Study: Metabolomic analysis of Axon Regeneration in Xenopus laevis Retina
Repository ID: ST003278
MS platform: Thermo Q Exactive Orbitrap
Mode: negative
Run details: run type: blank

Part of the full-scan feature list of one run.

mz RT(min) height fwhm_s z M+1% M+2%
269.7460 1.57 1.3e4 20 - - -
335.8620 1.57 1.1e4 43 - - -
665.0412 1.57 1.0e4 29 - - -
306.9666 1.57 1.0e4 15 - - -
203.8193 1.57 1.0e4 27 - - -
173.1075 1.57 1.0e4 41 - - -
132.9075 1.57 8.8e3 25 - - -
271.8097 1.57 8.8e3 39 - - -
134.9059 1.57 8.6e3 18 - - -
249.8079 1.57 8.5e3 27 - - -
484.2636 1.57 8.3e3 32 - - -
312.1025 1.57 8.1e3 43 - - -
222.8295 1.57 8.1e3 35 - - -
329.1314 1.57 8.0e3 22 - - -
224.8265 1.57 7.6e3 39 - - -
334.8651 1.57 7.3e3 40 - - -
482.0930 1.57 7.0e3 35 - - -
168.8357 1.57 6.5e3 27 - - -
195.0043 1.57 6.4e3 37 - - -
173.1173 1.57 6.4e3 27 - - -
247.8900 1.57 6.3e3 74 - - -
537.0161 1.57 6.2e3 37 - - -
161.8840 1.57 6.0e3 29 - - -
308.9812 1.57 5.9e3 23 - - -
155.9251 1.57 5.8e3 27 - - -
191.9283 1.57 5.8e3 30 - - -
254.8356 1.57 5.7e3 44 - - -
515.0503 1.57 5.6e3 20 - - -
248.8868 1.57 5.5e3 41 - - -
793.0660 1.57 5.2e3 23 - - -
166.9068 1.57 5.1e3 40 - - -
161.8644 1.62 4.0e4 38 - - -
135.9700 1.62 3.7e4 40 - - -
179.8790 1.62 3.5e4 40 - - -
172.0644 1.62 3.5e4 22 - - -
155.8700 1.62 3.4e4 13 - - -
124.9539 1.62 2.6e4 38 - - -
314.1124 1.62 2.3e4 35 - - -
172.1006 1.62 1.9e4 27 - - -
181.8991 1.62 1.7e4 22 - - -
179.8767 1.62 1.6e4 37 - - -
158.8735 1.62 1.5e4 35 - - -
158.8709 1.62 1.5e4 37 - - -
180.8116 1.62 1.4e4 27 - - -
173.0049 1.62 1.4e4 42 - - -
172.0731 1.62 1.4e4 10 - - -
188.9324 1.62 1.3e4 33 - - -
339.1998 1.62 1.2e4 35 - - -
102.9008 1.62 1.2e4 27 - - -
249.0992 1.62 1.1e4 42 - - -
172.0702 1.62 9.2e3 36 - - -
223.9193 1.62 9.2e3 49 - - -
172.1192 1.62 7.9e3 47 - - -
560.1209 1.62 6.7e3 47 - - -
202.9108 1.62 5.6e3 36 - - -
248.9603 1.67 2.6e4 33 - - -
172.1112 1.67 1.4e4 24 - - -
90.9923 1.67 1.3e4 13 - - -
116.9333 1.67 7.9e3 32 - - -
297.1529 1.67 5.1e3 44 - - -
160.8427 1.71 3.5e4 25 - - -
247.8098 1.71 2.2e4 29 - - -
172.0277 1.71 2.2e4 18 - - -
172.0937 1.71 1.9e4 22 - - -
91.8756 1.71 6.2e3 32 - - -
137.0080 1.75 3.3e4 10 - - -
473.0036 1.75 1.3e4 27 - - -
437.0226 1.75 1.2e4 35 - - -
729.0538 1.75 1.0e4 29 - - -
581.0222 1.75 6.5e3 8 - - -
296.9813 1.75 6.1e3 20 - - -
294.9820 1.79 3.8e4 10 - - -
128.9319 1.79 3.2e4 10 - - -
323.0133 1.79 2.5e4 24 - - -
173.0935 1.79 1.8e4 29 - - -
172.0946 1.79 1.7e4 39 - - -
159.9934 1.79 1.6e4 10 - - -
130.9914 1.79 1.6e4 10 - - -
223.8776 1.79 1.5e4 12 - - -
84.9893 1.79 1.4e4 35 - - -
159.0065 1.79 1.2e4 10 - - -
190.9965 1.79 1.1e4 14 - - -
226.9781 1.79 1.1e4 43 - - -
601.0287 1.79 1.1e4 27 - - -
224.9823 1.79 1.1e4 32 - - -
182.8923 1.79 1.0e4 10 - - -
87.6915 1.79 8.5e3 10 - - -
165.0183 1.79 8.3e3 46 - - -
238.9945 1.79 8.2e3 27 - - -
223.0197 1.79 8.2e3 12 - - -
175.9803 1.79 7.7e3 10 - - -
252.1086 1.79 6.1e3 63 - - -
228.9736 1.79 5.8e3 10 - - -
284.9994 1.79 4.9e3 40 - - -
172.0930 1.94 3.8e4 9 - - -
178.8835 1.94 2.3e4 12 - - -
162.8394 1.94 2.0e4 12 - - -
188.8604 1.94 1.9e4 11 - - -
132.8700 1.94 1.8e4 14 - - -
197.9626 1.94 1.4e4 14 - - -
288.0880 1.94 9.6e3 54 - - -
382.0996 1.94 7.6e3 52 - - -
209.0611 1.94 7.4e3 12 - - -
167.8980 1.94 7.4e3 61 - - -
159.8778 1.94 7.1e3 26 - - -
268.1818 1.94 7.1e3 11 - - -
190.8576 1.94 6.6e3 21 - - -
128.8769 1.94 6.3e3 9 - - -
325.8328 1.94 6.3e3 17 - - -
174.8639 1.94 6.1e3 26 - - -
236.7584 1.94 5.9e3 14 - - -
203.9293 1.94 5.8e3 31 - - -
496.1086 1.94 5.7e3 14 - - -
203.8191 1.94 5.5e3 14 - - -
228.9632 1.94 4.9e3 14 - - -
305.9093 1.94 4.9e3 12 - - -
137.0080 2.02 2.3e4 14 - - -
218.0984 2.02 7.5e3 13 - - -
159.8661 2.25 3.0e4 16 - - -
172.0680 2.25 1.0e4 17 - - -
126.9040 2.25 5.4e3 23 - - -
87.6962 2.25 4.4e3 19 - - -
117.0195 2.25 4.0e3 21 - - -
135.9699 2.33 3.5e4 10 - - -
90.9790 2.33 3.2e4 24 - - -
90.9927 2.33 1.5e4 15 - - -
387.0779 2.33 7.7e3 26 - - -
328.1280 2.38 3.8e4 16 - - -
105.0180 2.38 3.8e4 10 - - -
102.9555 2.38 3.3e4 10 - - -
325.1844 2.38 3.2e4 14 - - -
300.0967 2.38 3.1e4 16 - - -
148.9056 2.38 2.8e4 21 - - -
352.0727 2.38 2.6e4 16 - - -
248.9604 2.38 2.5e4 16 - - -
381.1600 2.38 2.5e4 12 - - -
311.1686 2.38 2.3e4 10 - - -
172.0746 2.38 1.7e4 16 - - -
222.8111 2.38 1.7e4 16 - - -
250.1115 2.38 1.7e4 16 - - -
197.9625 2.38 1.6e4 10 - - -
144.9224 2.38 1.5e4 10 - - -
436.0716 2.38 1.4e4 14 - - -
316.9479 2.38 1.4e4 12 - - -
94.0034 2.38 1.4e4 14 - - -
104.9527 2.38 1.3e4 12 - - -
196.9463 2.38 1.3e4 14 - - -
264.9345 2.38 7.4e3 17 - - -
170.9433 2.38 7.3e3 14 - - -
110.9989 2.38 6.4e3 17 - - -
153.9913 2.38 6.3e3 21 - - -
498.2793 2.38 4.3e3 21 - - -
218.1294 2.38 3.8e3 26 - - -
91.0105 2.50 3.2e4 9 - - -
90.9772 2.50 1.3e4 17 - - -
134.8671 2.54 3.4e4 28 - - -
91.0251 2.54 2.9e4 9 - - -
172.1080 2.54 1.6e4 17 - - -
157.8668 2.54 1.1e4 38 - - -
112.9979 2.54 8.5e3 22 - - -
157.8661 2.54 6.9e3 45 - - -
157.0498 2.54 4.5e3 22 - - -
89.0232 2.61 2.8e4 17 - - -
268.9859 2.61 5.4e3 21 - - -
305.9631 2.69 4.5e4 11 - - -
307.9606 2.69 4.4e4 11 - - -
132.8641 2.69 2.2e4 24 - - -
181.8773 2.69 1.6e4 24 - - -
249.8079 2.69 1.3e4 21 - - -
114.9351 2.69 1.3e4 49 - - -
141.8670 2.69 1.2e4 31 - - -
163.8462 2.69 1.1e4 20 - - -
233.8271 2.69 1.0e4 11 - - -
165.8356 2.69 8.9e3 21 - - -
250.8001 2.69 8.4e3 24 - - -
235.9985 2.69 7.7e3 21 - - -
297.1529 2.69 7.5e3 24 - - -
144.0558 2.69 7.2e3 16 - - -
216.8766 2.69 7.2e3 19 - - -
203.8192 2.69 6.9e3 14 - - -
268.1819 2.69 6.5e3 33 - - -
131.0352 2.69 6.2e3 24 - - -
216.1412 2.69 5.7e3 17 - - -
143.9005 2.69 5.4e3 26 - - -
155.8760 2.77 3.2e4 16 - - -
172.0653 2.77 3.0e4 12 - - -
155.8698 2.77 2.8e4 23 - - -
172.0269 2.77 2.3e4 29 - - -
180.9228 2.77 1.7e4 45 - - -
178.8755 2.77 1.4e4 40 - - -
231.8291 2.77 9.9e3 12 - - -
218.9882 2.77 9.5e3 24 - - -
215.1316 2.77 7.6e3 25 - - -
316.9480 2.77 6.2e3 19 - - -
214.8795 2.94 2.4e4 50 - - -
169.8327 2.94 2.4e4 10 - - -
91.9974 2.94 2.3e4 10 - - -
100.9036 2.94 2.0e4 62 - - -
100.9026 2.94 1.5e4 26 - - -
262.9300 2.94 1.0e4 8 - - -
